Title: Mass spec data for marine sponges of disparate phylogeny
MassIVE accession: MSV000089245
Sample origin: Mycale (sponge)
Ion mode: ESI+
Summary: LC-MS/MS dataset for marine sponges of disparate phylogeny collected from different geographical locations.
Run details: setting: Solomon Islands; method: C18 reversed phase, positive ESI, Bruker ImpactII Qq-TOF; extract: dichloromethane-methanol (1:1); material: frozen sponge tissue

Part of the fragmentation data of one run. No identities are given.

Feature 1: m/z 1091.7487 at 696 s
205.194;4
219.210;4
365.283;9
366.315;3
383.294;7
392.294;5
393.278;85
394.282;24
395.285;3
410.305;73
411.306;21
424.321;6
425.305;44
426.308;13
442.331;45
443.334;14
497.326;4
529.354;5
546.378;100
547.382;34
548.383;7
1073.741;3
1091.752;20

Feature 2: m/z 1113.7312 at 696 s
568.360;100
569.363;34
570.367;6
1113.732;10

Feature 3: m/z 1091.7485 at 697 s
205.194;6
219.210;5
243.210;4
365.284;11
366.288;3
366.314;4
383.294;8
392.295;7
393.278;100
394.282;29
395.286;4
410.305;91
411.307;28
412.307;4
424.321;7
425.305;52
426.308;15
442.331;53
443.334;17
497.326;6
529.353;5
542.384;3
546.379;98
547.382;34
548.383;7
1073.742;4
1091.752;20

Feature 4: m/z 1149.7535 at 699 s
205.195;5
243.209;3
365.284;8
366.316;4
383.295;7
393.279;100
394.282;29
395.286;4
410.305;94
411.307;29
412.307;4
425.305;36
426.308;10
442.331;56
443.335;18
450.300;10
468.310;3
482.326;15
483.331;5
497.328;10
498.330;3
500.339;3
529.354;4
546.379;50
547.383;17
548.386;4
568.361;4
606.341;5
1149.757;26

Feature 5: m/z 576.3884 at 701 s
187.098;5
408.288;11
440.315;13
576.389;100

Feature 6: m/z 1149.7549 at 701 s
205.194;6
365.283;6
366.316;4
383.294;7
392.293;4
393.278;100
394.281;29
395.284;5
410.304;96
411.306;29
412.307;4
425.304;34
426.308;10
442.330;61
443.334;15
450.300;11
482.326;15
483.330;6
497.326;8
498.329;4
546.338;3
546.378;53
547.382;18
548.386;3
568.360;8
606.339;7
1149.757;25

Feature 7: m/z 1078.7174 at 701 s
205.193;3
243.210;3
365.282;8
366.314;4
383.295;7
392.295;3
393.278;81
394.281;21
395.285;4
410.305;78
411.306;20
412.310;3
425.305;27
426.309;8
442.331;35
443.335;10
497.325;5
529.353;3
530.384;4
532.321;14
533.324;5
546.337;10
546.378;100
547.340;4
547.381;35
548.384;6
568.359;6
1078.719;11

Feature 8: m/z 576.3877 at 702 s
184.073;5
187.098;6
408.289;14
409.292;5
440.315;9
576.388;100

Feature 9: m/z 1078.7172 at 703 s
205.194;4
243.211;4
365.282;5
383.294;6
393.278;78
394.282;18
395.285;4
410.305;63
411.307;20
425.304;23
426.308;9
442.331;36
443.334;8
497.326;5
532.320;12
533.325;5
546.338;13
546.378;100
547.340;4
547.381;29
548.384;6
560.352;4
568.360;8
1078.718;9

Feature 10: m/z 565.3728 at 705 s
95.085;6
109.101;4
114.102;6
141.053;4
184.073;4
245.226;4
300.100;4
301.104;4
302.100;7
314.099;5
383.293;8
388.297;4
411.289;8
429.300;15
430.301;4
442.329;4
508.340;10
562.354;100
563.354;34
565.373;4

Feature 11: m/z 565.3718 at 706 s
81.070;4
95.085;5
109.101;4
114.102;7
141.054;3
245.226;3
301.104;5
302.099;7
314.099;6
357.158;3
383.294;5
411.290;6
429.300;11
508.338;4
562.354;100
563.354;35

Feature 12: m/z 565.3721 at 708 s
81.070;3
95.085;4
109.101;3
114.102;7
245.225;3
300.100;3
301.105;5
302.098;7
314.099;4
357.152;3
383.295;5
411.288;8
429.299;9
562.354;100
563.354;29

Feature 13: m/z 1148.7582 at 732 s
105.054;4
173.080;5
191.090;10
365.284;4
392.294;3
393.278;100
394.282;29
395.287;4
410.305;55
411.309;16
425.305;31
426.309;10
442.331;42
443.335;13
632.416;81
633.419;32
634.423;6
1148.762;8

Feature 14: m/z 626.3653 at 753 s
428.294;18
429.297;5
446.303;5
460.320;7
504.310;6
522.354;6
532.339;6
564.366;19
565.370;6
608.357;18
609.362;7
626.367;100

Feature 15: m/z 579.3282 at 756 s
169.047;9
184.072;5
433.271;5
519.308;8
576.412;6
579.330;100

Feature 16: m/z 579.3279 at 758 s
169.046;12
184.073;7
433.271;5
519.308;7
576.416;11
577.414;4
579.329;100

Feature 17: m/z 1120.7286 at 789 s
205.195;5
365.285;6
383.295;14
384.298;5
393.279;52
394.283;17
411.290;13
412.292;4
425.306;12
426.309;4
450.301;5
468.311;19
469.315;6
497.326;8
500.337;16
501.341;5
604.385;100
605.388;39
606.391;9
626.368;3

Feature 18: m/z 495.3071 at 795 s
95.085;5
100.111;6
109.101;3
205.195;4
342.220;4
389.306;5
393.280;10
395.295;6
411.289;10
435.289;4
492.310;3
495.308;100

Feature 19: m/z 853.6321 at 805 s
397.309;100
398.312;29
399.316;4
457.330;26
458.333;8
853.634;4

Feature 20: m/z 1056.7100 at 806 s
392.294;5
397.310;4
424.320;12
425.324;4
528.368;6
529.371;4
582.376;100
583.379;35
584.381;6
1056.715;5

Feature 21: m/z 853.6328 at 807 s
397.310;100
398.313;28
399.317;4
457.331;27
458.334;8
853.634;4

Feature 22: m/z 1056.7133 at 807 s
392.294;7
397.309;4
424.320;22
425.324;7
528.368;9
529.372;5
582.376;100
583.380;35
584.382;7
1056.719;5

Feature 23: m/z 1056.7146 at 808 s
392.295;7
397.311;5
424.321;23
425.324;7
528.369;11
529.372;4
582.377;100
583.380;35
584.383;7
1056.720;5

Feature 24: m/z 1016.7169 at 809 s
397.310;100
398.313;28
399.317;4
457.331;23
458.334;8
528.368;4

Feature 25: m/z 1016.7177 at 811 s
397.310;100
398.313;27
399.317;4
457.331;21
458.334;7
528.369;3
539.334;4
560.395;3

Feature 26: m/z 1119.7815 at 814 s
205.194;8
206.117;6
218.117;4
219.210;5
238.143;5
246.149;4
250.142;4
268.169;3
274.180;3
278.175;4
286.180;4
300.195;3
392.294;42
393.298;12
424.321;99
425.324;30
426.327;5
456.347;100
457.350;31
458.354;5
496.342;5
528.368;30
529.371;9
560.394;25
561.398;9
1055.730;8
1056.733;6
1087.756;16
1088.760;11
1089.764;4
1119.783;7

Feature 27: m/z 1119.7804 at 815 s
205.194;6
206.117;6
218.117;4
219.210;5
238.143;5
246.149;4
250.143;4
274.180;3
278.174;4
286.179;4
300.195;3
392.294;42
393.298;11
424.320;95
425.324;28
426.328;4
456.347;100
457.350;32
458.354;5
496.341;5
528.368;28
529.372;9
560.395;24
561.398;8
1055.731;10
1056.734;6
1087.757;17
1088.760;12
1089.763;5
1119.784;7

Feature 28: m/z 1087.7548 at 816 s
205.195;6
206.117;8
218.117;5
219.210;5
242.153;4
246.149;5
250.143;4
254.153;4
268.170;4
274.180;3
286.180;3
300.195;4
392.294;47
393.298;13
397.310;3
424.321;100
425.324;27
426.329;5
456.347;62
457.351;18
496.344;4
528.368;26
529.372;8
532.363;4
560.394;15
561.397;6
582.377;7
583.380;5
1055.729;11
1056.733;8
1057.739;3
1087.757;9

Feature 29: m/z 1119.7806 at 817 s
205.194;6
206.117;6
218.117;4
219.210;5
238.144;5
246.148;4
250.144;4
254.153;3
268.170;3
274.180;3
278.174;4
286.180;4
300.196;3
392.295;43
393.298;12
424.321;97
425.324;29
426.328;4
456.347;100
457.350;31
458.353;4
496.342;4
528.368;29
529.372;9
560.394;23
561.398;8
1055.730;8
1056.734;6
1087.757;16
1088.761;11
1089.764;4
1119.784;7

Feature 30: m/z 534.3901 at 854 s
109.101;6
183.100;6
395.295;5
440.315;15
472.342;16
473.344;8
531.387;9
532.365;9
534.391;100

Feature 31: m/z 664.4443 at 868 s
83.049;7
93.070;4
99.080;5
101.059;16
108.010;4
119.085;15
121.065;5
123.043;5
123.080;3
126.021;100
128.018;3
137.096;11
141.054;4
147.080;9
165.090;17
183.101;12
192.032;13
208.063;17
220.063;5
264.090;3
266.069;19
290.105;16
308.116;99
309.119;13
310.114;6
326.127;88
327.130;12
328.127;3
344.137;6
521.419;3
646.436;35
647.437;12
648.439;4
664.446;29

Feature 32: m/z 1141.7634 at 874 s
582.376;100
583.379;35
584.382;7
1141.763;10

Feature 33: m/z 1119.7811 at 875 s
392.294;34
393.298;10
424.321;100
425.324;29
426.327;5
456.347;66
457.350;21
458.354;3
528.368;13
529.372;4
560.395;57
561.398;20
562.401;4
1055.732;5
1056.735;3
1087.757;5
1088.761;4

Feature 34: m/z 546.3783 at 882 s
109.100;17
123.117;15
177.091;15
219.210;17
259.168;15
392.295;66
393.295;21
397.310;100
398.314;30
410.306;16
442.330;24
451.303;16

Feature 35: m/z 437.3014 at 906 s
435.286;36
437.302;100

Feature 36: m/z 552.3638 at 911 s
405.277;4
448.317;9
549.250;8
550.254;5
550.351;9
552.365;100

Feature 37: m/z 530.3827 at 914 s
95.085;4
204.101;4
392.294;5
424.320;8
426.336;4
456.347;27
457.350;9
471.254;5
486.205;4
487.248;5
500.221;18
501.226;4
505.260;11
515.244;100
516.247;9
518.231;4

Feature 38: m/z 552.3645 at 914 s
446.303;3
478.328;5
549.248;12
550.254;8
552.365;100

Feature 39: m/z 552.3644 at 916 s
461.196;7
476.220;24
477.223;16
478.328;5
503.242;15
504.248;8
521.255;9
522.260;8
549.250;75
550.253;51
552.366;100

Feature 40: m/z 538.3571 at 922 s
141.052;5
419.292;24
420.296;7
435.256;3
437.302;4
447.216;4
507.273;4
517.253;5
535.268;37
536.273;22
538.358;100
